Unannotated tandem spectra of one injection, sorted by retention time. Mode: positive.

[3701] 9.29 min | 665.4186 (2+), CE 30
133.0858 999
177.1120 403
665.4203 395
656.9060 371
657.4082 179
221.1385 143
102.0675 129
251.6645 128
124.0807 96
229.6514 95
131.0702 89
117.0911 86
273.6783 73
199.1255 71
243.1513 62
175.0960 60
657.9108 60
295.6915 59
648.3915 56
265.1651 50
146.0937 49
283.1775 48

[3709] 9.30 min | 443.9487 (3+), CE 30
133.0859 999
177.1121 551
221.1387 331
199.1253 210
102.0676 209
124.0807 147
155.0991 130
243.1518 114
265.1644 92
229.6515 64
164.1044 62
131.0703 61
221.6406 56
175.0965 55
146.0940 55
134.0891 53
283.1761 48
547.3331 48
199.6268 45
251.6649 43
117.0908 42
177.6141 37

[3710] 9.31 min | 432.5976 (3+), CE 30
133.0859 999
177.1121 450
102.0676 257
124.0807 209
155.0989 198
221.1385 163
199.1254 129
146.0938 112
164.1045 85
283.1758 54
131.0703 48
180.1022 47
134.0895 46
177.6139 41
111.0728 34
90.0631 31
103.0391 29
239.1492 29
178.1157 29
168.1066 28
153.5993 27
166.6080 26

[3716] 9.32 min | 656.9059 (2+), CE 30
133.0859 999
177.1122 429
221.1386 211
229.6521 130
199.1256 113
243.1518 107
251.6647 88
207.6387 85
131.0704 81
102.0675 80
117.0910 79
283.1750 62
155.0992 60
273.6781 58
124.0807 56
103.0390 55
265.1655 53
175.0963 51
960.5970 46
134.0892 42
353.2176 37
327.2014 36

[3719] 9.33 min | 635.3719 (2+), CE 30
89.0598 999
103.0390 934
133.0860 757
635.3741 390
177.1122 302
617.8528 161
147.0654 139
221.1387 132
626.8601 123
131.0703 105
191.0918 98
618.3547 85
102.0674 71
258.6541 67
627.3620 67
229.6526 61
117.0914 56
97.4247 53
280.6676 50
109.0575 49
129.0549 49
103.0751 46

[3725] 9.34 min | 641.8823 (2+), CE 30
89.0598 999
133.0859 785
103.0389 714
177.1121 285
221.1386 154
131.0701 119
229.6516 104
102.0675 81
199.1250 77
235.1179 76
147.0650 75
243.1513 70
117.0910 59
207.6385 59
191.0913 53
175.0967 48
251.6642 42
273.6779 40
265.1646 40
280.6673 40
228.1289 40
134.0893 39

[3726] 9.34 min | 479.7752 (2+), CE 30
73.0289 999
89.0598 679
133.0859 407
103.0389 227
87.0442 224
177.1121 175
221.1389 79
131.0704 61
199.1252 50
102.0676 43
243.1506 41
103.0753 34
80.0548 34
90.0630 33
97.4279 33
73.0653 29
124.0806 27
74.0322 26
191.0904 25
97.4212 24
117.0548 23
147.0652 22

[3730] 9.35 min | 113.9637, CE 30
68.1819 999
97.4215 319
97.4274 303
66.1291 177
68.8450 150
54.1681 140

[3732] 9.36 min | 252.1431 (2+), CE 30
88.0395 999
246.1337 542
85.0109 433
85.0287 402
171.1202 374
416.2454 324
98.9842 299
162.1123 277
69.0703 216
87.0264 194
67.9940 194
95.0854 181
207.6189 177
60.0814 150
81.0702 147
97.4265 137
55.0549 122
67.9900 109
58.9957 92
70.0291 83
247.1368 82
86.9897 77

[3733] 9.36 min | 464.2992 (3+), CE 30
133.0859 999
177.1122 480
221.1385 270
199.1254 216
102.0675 187
243.1517 139
124.0807 127
155.0990 110
452.9477 101
251.6658 78
146.0936 77
229.6517 72
438.2735 69
265.1649 67
131.0704 65
453.2823 59
103.0391 57
199.6265 56
134.0893 54
458.6250 53
591.3626 51
453.6180 50

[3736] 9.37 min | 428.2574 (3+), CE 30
89.0598 999
133.0859 953
103.0390 517
177.1122 504
102.0675 224
221.1385 195
199.1254 187
155.0989 170
124.0808 139
131.0703 129
175.0967 88
243.1521 85
147.0656 73
146.0938 72
168.1065 68
103.0753 64
134.0893 62
283.1752 59
304.1172 55
265.1643 52
206.1149 48
129.0546 48

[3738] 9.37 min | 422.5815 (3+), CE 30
89.0598 999
133.0859 992
103.0390 520
177.1122 473
102.0676 310
124.0808 247
155.0992 222
221.1386 152
199.1256 144
146.0942 131
131.0702 114
103.0755 93
109.0574 65
164.1045 62
283.1750 62
97.4262 57
175.0966 57
129.0546 50
111.0728 48
243.1512 47
90.0632 44
147.0651 42

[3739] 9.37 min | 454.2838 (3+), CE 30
133.0860 999
103.0390 657
177.1123 432
436.9299 250
221.1385 205
102.0674 201
131.0704 179
147.0653 149
437.2608 131
175.0967 130
199.1251 116
124.0807 115
191.0918 101
155.0992 88
109.0571 86
129.0552 82
243.1514 80
134.0892 80
442.9381 78
229.6519 75
146.0940 73
97.4231 69

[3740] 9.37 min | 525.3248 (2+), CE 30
73.0288 999
89.0597 847
133.0858 563
87.0442 180
177.1122 173
221.1386 95
516.8125 94
502.8142 92
102.0674 89
80.0547 78
229.6521 76
525.3288 74
503.3151 64
494.3001 64
205.1068 54
124.0808 51
243.1514 49
251.6644 49
73.0653 48
273.6783 44
90.0628 41
265.1638 40

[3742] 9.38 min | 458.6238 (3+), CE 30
133.0859 999
177.1122 472
221.1385 286
199.1252 246
102.0676 197
243.1514 145
124.0805 133
155.0993 109
265.1641 81
221.6405 70
207.6388 63
229.6523 62
134.0889 61
131.0703 57
164.1046 53
175.0977 53
146.0938 51
117.0911 50
251.6638 50
283.1747 47
199.6273 45
327.1998 44

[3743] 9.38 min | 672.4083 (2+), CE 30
133.0858 999
103.0389 966
672.4094 798
654.8901 396
177.1121 362
655.3920 212
147.0652 201
221.1384 171
663.8951 168
131.0701 161
664.3976 134
229.6512 133
191.0915 123
251.6642 122
102.0674 95
243.1512 92
273.6775 90
129.0544 83
117.0912 82
109.0573 78
175.0961 70
258.6545 70

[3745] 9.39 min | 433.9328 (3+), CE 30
133.0858 999
103.0389 706
177.1121 539
102.0676 262
221.1380 253
124.0809 180
199.1253 171
416.2467 163
131.0703 153
155.0988 140
243.1515 96
103.0753 91
229.6506 90
147.0650 84
97.4251 82
146.0939 79
134.0892 75
199.6267 67
265.1641 65
283.1744 65
175.0964 64
90.0629 63

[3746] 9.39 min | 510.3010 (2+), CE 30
73.0288 999
89.0597 502
103.0389 356
87.0441 301
133.0858 300
510.3015 184
492.7843 143
177.1121 76
147.0655 71
205.1068 62
131.0703 60
493.2820 57
243.6490 47
478.7837 42
221.1385 39
73.0654 37
129.0547 36
265.6620 35
109.0572 34
103.0753 34
117.0549 31
80.0549 30

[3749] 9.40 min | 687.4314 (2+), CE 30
133.0859 999
687.4326 454
177.1122 374
678.9196 350
679.4223 187
221.1387 157
229.6518 130
102.0675 130
251.6654 91
131.0702 85
243.1512 83
273.6786 69
124.0808 68
199.1255 63
670.4080 62
117.0911 60
283.1756 53
207.6395 51
265.1649 50
155.0991 47
679.9215 47
134.0891 41

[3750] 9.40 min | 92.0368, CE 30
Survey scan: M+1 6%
68.0310 999
52.0188 502
59.9310 138
79.9296 133

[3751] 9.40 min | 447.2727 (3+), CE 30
133.0859 999
177.1122 498
102.0676 342
155.0991 194
124.0806 191
199.1254 183
221.1384 165
146.0938 109
164.1044 93
283.1758 66
131.0703 58
134.0893 52
168.1063 47
102.5696 39
117.0909 38
111.0728 37
175.0967 37
327.2010 36
199.6271 36
265.1649 33
155.6008 33
149.0233 32

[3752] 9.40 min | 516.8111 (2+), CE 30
73.0289 999
89.0598 882
133.0859 540
177.1122 221
87.0442 179
221.1385 148
102.0675 96
199.1251 90
80.0547 82
205.1074 78
243.1525 51
73.0653 44
131.0704 43
124.0810 41
229.6515 40
207.6388 38
155.0993 34
243.6511 31
117.0909 30
283.1747 29
117.0546 29
107.0703 27

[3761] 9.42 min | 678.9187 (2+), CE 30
133.0860 999
177.1122 389
221.1386 232
243.1519 110
229.6519 99
199.1254 98
102.0676 92
131.0703 86
117.0911 81
251.6649 79
273.6779 62
207.6387 60
265.1647 58
124.0807 53
175.0966 48
1048.6517 44
283.1757 41
134.0892 39
1004.6221 38
155.0991 38
678.9177 38
353.2176 37

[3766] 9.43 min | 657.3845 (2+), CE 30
103.0390 999
133.0859 676
657.3875 460
177.1123 239
648.8709 156
147.0651 138
131.0702 126
221.1384 106
649.3771 94
191.0918 90
639.8694 87
102.0676 80
175.0969 73
235.1183 72
117.0909 60
229.6517 59
280.6677 58
236.6426 56
124.0809 51
129.0549 48
258.6546 47
103.0755 46

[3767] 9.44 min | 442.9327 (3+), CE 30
133.0860 999
103.0390 557
177.1122 492
221.1386 240
102.0676 224
199.1255 178
131.0702 146
155.0991 133
124.0810 125
146.0937 100
243.1523 84
175.0964 81
206.1154 71
109.0572 66
265.1655 64
129.0546 63
191.0907 63
283.1757 55
147.0654 55
164.1047 54
235.1176 52
97.4257 48

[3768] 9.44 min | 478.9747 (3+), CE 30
133.0860 999
177.1122 446
221.1388 328
199.1254 192
102.0675 141
243.1515 136
124.0809 112
155.0991 110
265.1649 83
229.6520 82
251.6655 79
467.6255 72
467.9564 70
103.0390 70
146.0936 70
131.0701 63
591.3600 60
452.9503 57
221.6399 51
273.6780 50
134.0898 47
283.1754 46

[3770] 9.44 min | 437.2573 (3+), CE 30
133.0859 999
103.0390 493
177.1122 488
102.0676 276
124.0807 199
221.1387 198
199.1257 156
131.0701 141
155.0990 139
146.0939 100
129.0544 76
117.0910 68
134.0888 64
243.1512 62
164.1047 60
103.0754 60
175.0967 59
283.1751 56
168.1071 55
109.0575 52
111.0731 49
235.1178 45

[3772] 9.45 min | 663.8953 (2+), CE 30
133.0860 999
103.0390 924
177.1122 369
221.1385 189
131.0703 157
147.0653 110
229.6519 110
117.0910 88
251.6645 84
243.1513 80
102.0675 78
175.0971 72
235.1181 72
207.6391 70
191.0911 68
283.1744 56
265.1645 53
199.1256 50
273.6779 46
113.0599 46
258.6540 46
103.0755 43

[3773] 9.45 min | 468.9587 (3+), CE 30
133.0860 999
103.0390 576
177.1122 470
344.1700 401
221.1386 316
451.6045 227
451.9390 203
131.0703 184
199.1253 165
147.0655 161
102.0675 159
343.1656 145
124.0808 133
175.0969 132
345.1385 130
110.0717 128
243.1510 116
153.0836 104
265.1656 102
251.6648 100
155.0996 98
134.0891 94

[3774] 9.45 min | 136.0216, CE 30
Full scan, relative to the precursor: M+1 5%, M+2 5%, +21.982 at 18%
67.9170 999
136.0217 717
97.4268 460
55.2387 150
65.6562 135
60.2390 132
55.2313 131
117.0302 126

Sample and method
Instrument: Thermo Scientific Q Exactive Plus
